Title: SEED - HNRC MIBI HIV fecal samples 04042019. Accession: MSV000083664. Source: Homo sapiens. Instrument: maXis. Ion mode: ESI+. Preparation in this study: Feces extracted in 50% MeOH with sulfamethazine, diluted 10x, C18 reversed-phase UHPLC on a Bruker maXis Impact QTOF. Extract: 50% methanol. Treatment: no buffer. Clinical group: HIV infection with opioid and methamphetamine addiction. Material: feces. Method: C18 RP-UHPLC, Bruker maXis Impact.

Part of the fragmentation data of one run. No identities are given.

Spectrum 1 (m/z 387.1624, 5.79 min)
Peak m/z	Abundance
136.9208	1.00
138.9158	0.07
154.9313	0.55
156.9297	0.02
164.9245	0.01
172.9424	0.22
174.9390	0.02
190.9536	0.08
192.8774	0.02
210.8930	0.02
225.1510	0.02
228.9032	0.01
243.1592	0.02
261.1719	0.03
272.8376	0.02
290.8492	0.03
305.1092	0.19
306.1111	0.03
307.1069	0.02
308.8550	0.02
323.1177	0.16
324.1232	0.02
326.8680	0.01
341.1302	0.18
342.1310	0.03
343.1259	0.02
344.8754	0.01
359.1405	0.05

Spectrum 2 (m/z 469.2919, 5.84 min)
Peak m/z	Abundance
136.9195	0.07
305.1096	0.04
323.1166	0.05
333.2430	0.15
334.2551	0.05
341.1274	0.13
469.2919	1.00

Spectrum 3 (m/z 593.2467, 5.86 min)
Peak m/z	Abundance
120.9555	0.02
142.9381	0.15
179.9827	0.02
256.8699	0.09
274.8826	0.07
292.8976	0.05
293.2117	0.02
302.1679	0.04
311.1266	1.00
312.1285	0.16
425.0565	0.06
443.0723	0.10
461.0741	0.02
544.3233	0.06
544.8157	0.03
593.2481	0.05

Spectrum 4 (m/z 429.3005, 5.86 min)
Peak m/z	Abundance
136.9209	1.00
138.9167	0.04
142.9354	0.02
154.9323	0.62
156.9313	0.02
164.9247	0.02
172.9434	0.22
190.9542	0.09
208.9597	0.02
225.1547	0.02
243.1653	0.01
261.1772	0.02
305.1087	0.34
306.1123	0.04
307.1088	0.04
311.1292	0.01
323.1198	0.46
324.1259	0.07
325.1197	0.04
333.0769	0.02
341.1302	0.42
342.1329	0.06
343.1284	0.05
344.1291	0.02
359.1420	0.12
377.1516	0.03
427.1240	0.02

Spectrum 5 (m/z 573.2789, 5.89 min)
Peak m/z	Abundance
293.2203	0.08
311.1283	0.16
327.1891	0.06
357.2774	0.06
415.2788	0.06
493.3122	0.24
494.3157	0.12
522.3173	0.13
522.8169	0.10
570.2606	0.07
573.2787	1.00

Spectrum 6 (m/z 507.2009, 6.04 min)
Peak m/z	Abundance
142.9386	0.20
155.0686	0.07
199.0954	0.10
287.1500	0.09
379.9452	0.11
507.1983	1.00

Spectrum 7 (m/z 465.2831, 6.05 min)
Peak m/z	Abundance
109.1007	0.02
128.9529	0.02
173.1255	0.02
243.2127	0.02
300.2560	0.02
381.1943	0.02
465.2820	1.00

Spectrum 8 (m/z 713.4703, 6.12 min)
Peak m/z	Abundance
713.4702	1.00

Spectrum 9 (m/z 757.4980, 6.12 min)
Peak m/z	Abundance
757.4985	1.00

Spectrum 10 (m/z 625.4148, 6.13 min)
Peak m/z	Abundance
133.0894	0.01
269.9451	0.01
289.9525	0.01
331.9651	0.02
351.9720	0.01
393.9821	0.03
413.9906	0.02
415.9861	0.01
456.0046	0.03
457.9988	0.01
476.0105	0.02
478.0071	0.05
540.0245	0.13
541.0280	0.02
558.0388	0.04
588.3686	0.03
588.8722	0.03
589.3702	0.01
622.0515	1.00
623.0540	0.24
625.4146	0.44

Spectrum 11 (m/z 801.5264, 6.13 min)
Peak m/z	Abundance
801.5266	1.00

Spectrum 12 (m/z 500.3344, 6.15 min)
Peak m/z	Abundance
80.0604	0.01
87.0503	0.01
89.0658	0.06
102.0751	0.02
124.0890	0.01
133.0952	0.08
147.0907	0.05
155.1098	0.01
173.1080	0.01
177.1243	0.03
191.1203	0.02
199.1081	0.01
233.0860	0.01
259.2247	0.01
277.1168	0.01
287.1689	0.01
349.2083	0.01
377.2217	0.01
393.2382	0.01
421.2510	0.01
437.2675	0.01
465.2809	0.01
481.2967	0.01
495.2946	0.01
497.3249	0.03
497.8256	0.03
498.3284	0.01
500.3326	1.00

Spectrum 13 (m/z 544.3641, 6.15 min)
Peak m/z	Abundance
80.0604	0.01
87.0504	0.01
89.0660	0.04
102.0749	0.01
124.0895	0.01
133.0951	0.05
146.1034	0.01
147.0904	0.02
155.1101	0.01
173.1087	0.01
177.1246	0.02
191.1200	0.01
259.2245	0.01
393.2385	0.01
437.2698	0.01
481.2975	0.01
525.3261	0.01
539.3214	0.01
541.3525	0.02
541.8552	0.02
542.3564	0.01
544.3619	1.00

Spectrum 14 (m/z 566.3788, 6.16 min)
Peak m/z	Abundance
89.0658	0.03
102.0747	0.01
124.0893	0.01
133.0953	0.05
144.0869	0.01
147.0905	0.01
177.1247	0.02
191.1203	0.01
437.2691	0.01
481.2984	0.01
525.3274	0.01
563.3680	0.02
563.8702	0.02
564.3707	0.01
566.3769	1.00

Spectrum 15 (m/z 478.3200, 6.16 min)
Peak m/z	Abundance
87.0503	0.02
89.0657	0.09
102.0747	0.02
124.0896	0.01
133.0949	0.09
134.0994	0.01
147.0907	0.07
149.1055	0.01
155.0779	0.01
171.0734	0.01
173.1098	0.02
177.1242	0.03
191.1198	0.04
199.1083	0.01
215.1046	0.01
233.0870	0.02
243.1379	0.01
259.2234	0.01
277.1146	0.01
349.2093	0.01
377.2230	0.02
393.2388	0.02
421.2517	0.03
437.2682	0.02
465.2812	0.03
475.3090	0.04
475.8123	0.04
478.3179	1.00

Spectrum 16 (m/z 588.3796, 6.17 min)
Peak m/z	Abundance
87.0483	0.01
89.0637	0.03
102.0727	0.01
124.0858	0.01
133.0917	0.04
144.0828	0.01
147.0868	0.01
166.0976	0.01
177.1204	0.02
437.2555	0.01
481.2864	0.01
525.3159	0.01
569.3403	0.01
585.3685	0.01
585.8700	0.01
586.3725	0.01
588.3777	1.00

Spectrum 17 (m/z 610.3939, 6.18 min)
Peak m/z	Abundance
89.0642	0.02
102.0723	0.01
124.0867	0.01
133.0920	0.04
144.0837	0.01
147.0873	0.01
177.1196	0.02
393.2305	0.01
437.2576	0.01
525.3151	0.01
569.3449	0.01
607.3826	0.02
607.8818	0.01
608.3853	0.01
610.3923	1.00

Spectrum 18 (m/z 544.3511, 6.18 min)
Peak m/z	Abundance
80.0586	0.01
89.0642	0.04
102.0735	0.01
131.0752	0.01
133.0927	0.05
144.0843	0.01
147.0875	0.01
155.0764	0.01
166.0997	0.01
177.1192	0.01
191.1156	0.01
199.1058	0.01
259.2155	0.01
377.2141	0.01
391.2105	0.01
421.2448	0.01
463.2739	0.01
481.2850	0.01
495.2757	0.01
509.2958	0.01
525.3121	0.01
539.3041	0.01
541.3397	0.02
541.8361	0.01
542.3373	0.01
544.3492	1.00

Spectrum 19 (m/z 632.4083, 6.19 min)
Peak m/z	Abundance
89.0631	0.01
133.0927	0.03
144.0843	0.01
147.0876	0.01
177.1209	0.02
188.1112	0.01
221.1492	0.01
525.3074	0.01
553.3281	0.01
566.3585	0.01
569.3416	0.01
629.3962	0.01
629.9039	0.01
630.3967	0.01
632.4062	1.00

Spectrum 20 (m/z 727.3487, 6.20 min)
Peak m/z	Abundance
607.3961	0.01
627.4134	0.01
727.3481	1.00

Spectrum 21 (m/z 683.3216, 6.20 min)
Peak m/z	Abundance
89.0609	0.06
121.0671	0.03
124.9938	0.01
133.0883	0.14
134.0926	0.01
147.0823	0.03
149.0993	0.01
165.0942	0.04
177.1160	0.05
191.1106	0.01
193.1253	0.01
209.1221	0.03
221.1442	0.01
233.1954	0.09
234.1980	0.02
259.2091	0.01
265.1716	0.01
277.2214	0.17
278.2252	0.03
279.1637	0.01
316.1918	0.02
321.2492	0.02
491.2979	0.03
563.3685	0.02
564.3671	0.01
603.4237	0.04
604.4333	0.01
683.3201	1.00

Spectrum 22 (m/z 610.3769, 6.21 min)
Peak m/z	Abundance
89.0577	0.02
90.0564	0.06
155.0682	0.02
165.0908	0.02
254.2160	0.04
272.2250	0.05
294.2098	0.03
316.1348	0.02
316.1930	1.00
317.1971	0.17
318.1954	0.02
337.2435	0.03
339.2606	0.04
343.2026	0.02
565.3907	0.02
607.4027	0.02
610.3755	0.56

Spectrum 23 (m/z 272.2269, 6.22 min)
Peak m/z	Abundance
67.0557	0.03
71.0871	0.05
81.0711	0.08
83.0868	0.02
85.1027	0.05
90.0564	1.00
91.0592	0.04
95.0872	0.24
96.0900	0.02
97.1019	0.01
109.1032	0.10
110.1066	0.01
123.1184	0.02
183.1776	0.03

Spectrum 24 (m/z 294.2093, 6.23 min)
Peak m/z	Abundance
72.9606	0.03
112.0384	0.28
128.0032	0.02
223.1398	0.02
224.1435	0.03
259.1665	0.03
266.1838	0.06
267.1880	0.08
270.1750	0.02
276.1953	0.04
282.1819	0.03
284.1949	0.13
285.1989	0.04
288.1833	0.02
294.2086	1.00

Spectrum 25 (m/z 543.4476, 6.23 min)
Peak m/z	Abundance
85.1024	0.02
90.0564	0.93
91.0594	0.03
95.0870	0.04
109.1029	0.03
123.1187	0.01
165.1664	0.01
183.1775	0.14
184.1811	0.02
254.2158	0.02
272.2269	1.00
273.2303	0.17
274.2332	0.02

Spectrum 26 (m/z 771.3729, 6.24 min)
Peak m/z	Abundance
89.0612	0.01
133.0882	0.02
165.0936	0.01
177.1147	0.01
233.1938	0.01
277.2219	0.02
278.2244	0.01
651.4234	0.01
669.4327	0.01
670.4349	0.01
671.4398	0.01
691.4698	0.01
771.3733	1.00

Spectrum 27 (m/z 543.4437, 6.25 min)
Peak m/z	Abundance
85.1021	0.02
90.0557	0.99
91.0585	0.03
95.0864	0.04
109.1018	0.04
123.1180	0.01
165.1659	0.01
183.1759	0.15
184.1790	0.02
254.2145	0.02
272.2249	1.00
273.2283	0.17
274.2307	0.02

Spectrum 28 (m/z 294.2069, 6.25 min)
Peak m/z	Abundance
90.0554	0.02
112.0374	0.19
113.0345	0.02
142.9925	0.03
180.0659	0.02
223.1361	0.05
223.1664	0.02
229.1468	0.02
231.1342	0.02
241.1456	0.02
242.1555	0.03
244.1727	0.02
259.1600	0.03
266.1817	0.06
267.1866	0.06
276.1985	0.04
277.2027	0.02
283.1746	0.02
284.1947	0.07
285.1957	0.10
286.1878	0.03
294.2066	1.00

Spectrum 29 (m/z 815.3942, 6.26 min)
Peak m/z	Abundance
89.0603	0.01
133.0878	0.04
147.0812	0.01
165.0924	0.01
175.0974	0.01
177.1133	0.02
233.1921	0.02
277.2191	0.03
278.2223	0.01
321.2466	0.01
483.2538	0.01
542.3281	0.03
543.3309	0.01
713.4501	0.01
714.4583	0.02
715.4578	0.02
716.4618	0.01
735.4995	0.01
736.4991	0.01
815.3950	1.00

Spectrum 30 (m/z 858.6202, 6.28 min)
Peak m/z	Abundance
133.0862	0.02
177.1118	0.02
233.1917	0.01
277.2177	0.02
316.1872	1.00
317.1902	0.17
318.1931	0.02
587.4012	0.02
757.4752	0.03
758.4787	0.09
759.4808	0.03

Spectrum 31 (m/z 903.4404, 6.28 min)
Peak m/z	Abundance
133.0865	0.01
177.1106	0.01
233.1922	0.01
277.2179	0.01
316.1849	0.01
609.3831	0.01
801.4960	0.01
802.5082	0.04
803.5062	0.03
804.5125	0.01
823.5418	0.01
903.4399	1.00

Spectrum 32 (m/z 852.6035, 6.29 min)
Peak m/z	Abundance
310.1751	0.07
316.1854	0.17
328.1843	0.10
537.4027	0.04
581.3898	0.32
582.3893	0.10
583.3992	0.04
603.3549	0.04
752.5190	0.05
757.4730	1.00
758.4783	0.49
759.4782	0.14

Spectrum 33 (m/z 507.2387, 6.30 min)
Peak m/z	Abundance
121.0641	0.02
233.0702	0.04
251.0790	0.02
277.0979	0.03
316.1856	0.01
345.0630	0.01
389.0900	0.02
442.7345	0.01
456.2694	0.75
456.7714	0.40
457.2727	0.09
457.7725	0.03
464.2581	0.02
464.7418	0.01
493.1230	0.01
504.2316	0.06
504.7284	0.06
505.2299	0.04
507.2384	1.00

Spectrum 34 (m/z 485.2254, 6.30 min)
Peak m/z	Abundance
191.1054	0.07
233.0682	0.07
316.1863	0.12
345.0595	0.10
434.2565	0.99
434.7561	0.55
435.2636	0.09
442.2359	0.08
442.7395	0.09
482.2149	0.17
482.7140	0.12
485.2234	1.00

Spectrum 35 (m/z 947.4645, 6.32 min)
Peak m/z	Abundance
133.0848	0.12
147.0811	0.02
177.1086	0.03
221.1358	0.03
277.2167	0.03
845.5307	0.02
846.5366	0.08
847.5193	0.02
867.5670	0.04
947.4630	1.00

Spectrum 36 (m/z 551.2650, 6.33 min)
Peak m/z	Abundance
89.0605	0.02
133.0840	0.04
147.0851	0.02
177.1129	0.02
277.0965	0.03
407.2009	0.02
495.2017	0.02
500.2956	0.54
500.7532	0.02
500.7979	0.32
501.3022	0.10
501.8006	0.07
508.2760	0.04
548.2421	0.03
548.7576	0.02
551.2658	1.00

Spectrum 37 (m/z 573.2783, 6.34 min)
Peak m/z	Abundance
124.0809	0.05
522.3076	0.35
522.8092	0.35
523.3090	0.09
523.8048	0.06
570.3640	0.16
573.2776	1.00

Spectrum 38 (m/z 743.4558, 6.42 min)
Peak m/z	Abundance
166.0920	0.04
740.4215	0.13
743.4587	1.00

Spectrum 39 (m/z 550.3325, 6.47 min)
Peak m/z	Abundance
489.2893	0.03
509.3380	0.04
547.3634	0.06
548.3432	0.03
550.3354	1.00

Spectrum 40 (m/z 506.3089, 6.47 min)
Peak m/z	Abundance
95.0836	0.23
175.0979	0.27
177.1608	0.20
195.0029	0.64
313.2736	0.36
395.1681	0.20
503.3087	0.37
503.3566	0.20
506.3057	1.00

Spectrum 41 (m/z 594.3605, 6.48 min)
Peak m/z	Abundance
301.1484	0.05
591.3663	0.11
592.3674	0.14
594.3600	1.00

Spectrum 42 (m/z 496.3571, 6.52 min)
Peak m/z	Abundance
86.0989	0.05
89.0631	0.02
104.1103	0.28
105.1139	0.01
121.0683	0.02
125.0031	0.06
133.0900	0.02
166.0682	0.02
177.1172	0.01
184.0789	1.00
185.0821	0.07
233.1968	0.01
258.1189	0.02
313.2847	0.04
314.2841	0.01
363.1898	0.01
407.2180	0.01
451.2422	0.02
478.3440	0.05
479.3484	0.02
493.3308	0.06
494.3384	0.03
496.3556	0.12

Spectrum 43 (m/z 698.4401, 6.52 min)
Peak m/z	Abundance
89.0632	0.02
102.0713	0.01
121.0680	0.01
133.0899	0.04
144.0814	0.01
147.0859	0.01
149.0998	0.01
165.0968	0.01
166.0956	0.02
177.1174	0.02
188.1075	0.01
221.1457	0.01
233.1972	0.03
234.1981	0.01
277.2256	0.02
363.1952	0.01
407.2174	0.01
451.2455	0.01
495.2734	0.01
695.4316	0.01
695.9329	0.01
696.4423	0.01
698.4378	1.00

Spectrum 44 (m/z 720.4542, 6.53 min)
Peak m/z	Abundance
87.0470	0.01
89.0620	0.02
121.0678	0.02
124.0833	0.01
133.0898	0.05
144.0814	0.01
146.0977	0.01
147.0860	0.01
149.1018	0.01
165.0969	0.01
166.0957	0.02
177.1181	0.02
188.1100	0.01
221.1469	0.01
233.1974	0.04
234.2021	0.01
259.2158	0.01
277.2266	0.03
363.1888	0.01
407.2174	0.02
451.2482	0.01
495.2709	0.01
539.3010	0.01
654.4106	0.01
717.4514	0.02
717.9526	0.02
718.4362	0.01
720.4522	1.00

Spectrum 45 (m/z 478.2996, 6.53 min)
Peak m/z	Abundance
89.0623	0.05
93.0723	0.01
102.0706	0.02
121.0683	0.11
122.0713	0.01
124.0852	0.01
133.0901	0.06
135.0837	0.01
144.0814	0.01
147.0849	0.03
149.0999	0.01
165.0963	0.04
177.1179	0.03
199.1001	0.01
233.1983	0.05
243.1277	0.01
277.2257	0.02
287.1556	0.01
331.1841	0.01
339.3004	0.03
363.1874	0.01
407.2173	0.02
419.2390	0.01
451.2473	0.01
475.2894	0.10
475.7915	0.09
476.2924	0.03
478.2985	1.00

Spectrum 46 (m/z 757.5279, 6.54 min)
Peak m/z	Abundance
757.5281	1.00

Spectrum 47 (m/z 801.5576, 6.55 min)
Peak m/z	Abundance
801.5581	1.00
801.9359	0.01

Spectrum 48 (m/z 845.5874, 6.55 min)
Peak m/z	Abundance
845.5877	1.00
845.9766	0.01

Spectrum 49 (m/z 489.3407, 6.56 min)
Peak m/z	Abundance
73.0342	0.05
80.0604	0.07
87.0499	0.06
89.0660	0.48
91.0605	0.05
93.0769	0.11
102.0749	0.14
103.0609	0.06
119.0585	0.05
121.0732	1.00
122.0767	0.12
124.0891	0.11
133.0952	0.56
135.0902	0.06
146.1041	0.04
147.0908	0.23
149.1055	0.09
163.1235	0.06
165.1033	0.25
177.1250	0.23
233.2070	0.37
234.2099	0.08
277.2356	0.17
363.2042	0.11
407.2325	0.31
408.2379	0.06
451.2648	0.21
452.2671	0.06

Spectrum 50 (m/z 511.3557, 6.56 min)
Peak m/z	Abundance
87.0505	0.06
89.0662	0.42
93.0766	0.04
119.0938	0.03
121.0732	0.71
122.0771	0.04
131.0781	0.03
133.0954	0.52
135.0901	0.05
147.0906	0.29
149.1058	0.12
150.0777	0.04
163.1232	0.06
165.1028	0.41
177.1260	0.17
209.1324	0.16
233.2068	1.00
234.2102	0.08
259.2245	0.06
277.2359	0.68
278.2389	0.04
321.2072	0.05
321.2654	0.04
343.2209	0.05
403.2634	0.08
407.2315	0.04
451.2637	0.05
495.2924	0.04

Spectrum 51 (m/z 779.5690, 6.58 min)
Peak m/z	Abundance
87.0498	0.11
89.0654	0.47
121.0725	0.20
131.0785	0.12
133.0943	1.00
134.0978	0.07
147.0898	0.20
149.1057	0.10
163.1223	0.05
165.1017	0.23
167.1172	0.05
175.1079	0.13
177.1235	0.42
191.1195	0.07
193.1348	0.05
209.1307	0.09
211.1464	0.06
221.1525	0.09
233.2054	0.76
234.2089	0.14
259.2227	0.13
265.1820	0.04
275.2549	0.05
277.2346	0.99
278.2381	0.21
303.2516	0.06
321.2635	0.13
779.5683	0.07
